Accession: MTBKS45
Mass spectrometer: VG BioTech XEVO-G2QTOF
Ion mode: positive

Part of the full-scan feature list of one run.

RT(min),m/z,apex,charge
12.80,156.991,2.0e3,-
12.80,115.965,1.6e3,-
12.80,132.533,1.1e3,-
12.80,117.960,9.5e2,-
12.81,137.965,1.3e3,-
12.81,89.507,1.9e3,-
12.81,224.990,9.4e2,-
12.82,144.983,1.4e3,-
12.82,153.960,9.0e2,-
12.82,158.004,1.3e3,-
12.84,126.973,1.3e3,-
12.84,149.989,1.1e3,-
12.86,158.004,1.2e3,-
12.87,153.983,8.5e2,-
12.88,97.969,1.1e3,-
12.89,154.968,9.2e2,-
12.89,110.522,2.5e3,-
12.89,109.023,1.2e3,-
12.89,154.971,1.0e3,-
12.90,89.507,7.2e3,-
12.90,183.989,1.0e3,-
12.90,142.962,9.7e2,-
12.90,110.021,1.6e4,-
12.90,172.957,1.1e3,-
12.90,154.967,9.4e2,-
12.91,137.988,3.2e3,-
12.91,242.885,1.2e3,-
12.92,286.883,1.2e3,-
12.92,254.916,2.5e3,-
12.92,165.984,1.9e3,1
12.92,341.813,1.0e3,-
12.93,242.886,1.9e3,-
12.93,201.977,1.5e3,-
12.93,354.841,9.8e2,-
12.93,256.893,8.4e2,-
12.93,258.887,4.5e3,-
12.93,239.890,1.3e3,-
12.93,353.833,1.2e3,-
12.93,195.996,8.3e2,-
12.93,284.912,8.7e2,-
12.93,370.837,1.0e3,-
12.94,241.885,8.9e3,-
12.94,282.912,5.1e3,1
12.94,253.909,2.2e3,-
12.94,213.890,1.5e3,-
12.94,243.887,1.2e3,-
12.94,184.962,1.1e3,-
12.94,341.808,9.9e2,-
12.94,259.890,9.3e2,-
12.94,274.860,1.5e3,-
12.95,199.989,2.9e3,-
12.96,169.978,3.4e3,-
12.96,90.008,9.1e2,-
12.96,154.991,4.6e3,1
12.96,111.985,1.8e3,-
12.96,186.957,8.4e3,-
12.96,90.507,1.0e3,-
12.97,117.935,8.5e2,-
12.97,303.885,2.5e3,-
12.97,112.957,1.3e3,-
12.98,171.994,4.7e3,-
12.98,147.971,3.5e3,-
13.00,98.513,2.4e3,-
13.00,158.962,3.1e4,-
13.00,130.967,1.4e4,-
13.00,182.986,9.0e3,-
13.00,139.964,1.3e3,-
13.00,206.435,1.1e3,-
13.01,275.890,1.6e3,-
13.01,126.972,9.5e2,-
13.01,149.957,1.1e3,-
13.01,170.470,9.7e2,-
13.02,156.967,2.5e3,-
13.02,128.972,1.1e3,-
13.02,494.813,9.7e2,-
13.02,287.891,1.0e3,-
13.02,96.962,3.9e3,-
13.02,183.988,1.0e3,-
13.02,142.962,1.6e3,-
13.02,128.952,5.3e3,-
13.02,453.786,1.3e3,1
13.03,114.971,1.1e3,-
13.04,141.959,1.7e4,-
13.04,276.897,9.0e2,-
13.04,113.964,7.2e3,-
13.04,408.788,9.0e2,-
13.05,304.891,9.1e2,-
13.05,159.964,2.6e3,-
13.05,131.969,9.2e2,-
13.05,97.969,1.7e3,-
13.09,114.970,1.0e3,-
13.12,145.930,1.6e3,-
13.14,182.963,9.8e2,-
13.14,114.971,1.1e3,-
13.29,89.507,1.3e3,-
13.30,258.887,1.3e3,-
13.34,159.967,1.3e3,-
13.41,117.935,1.6e3,-
13.55,159.968,1.2e3,-
13.62,130.968,1.5e3,-
13.64,163.941,2.0e3,-
13.66,159.967,9.6e2,-
13.70,135.946,3.0e3,-
13.72,118.943,1.7e3,-
13.84,159.967,9.1e2,-
13.86,159.970,8.3e2,-
14.63,159.969,9.3e2,-
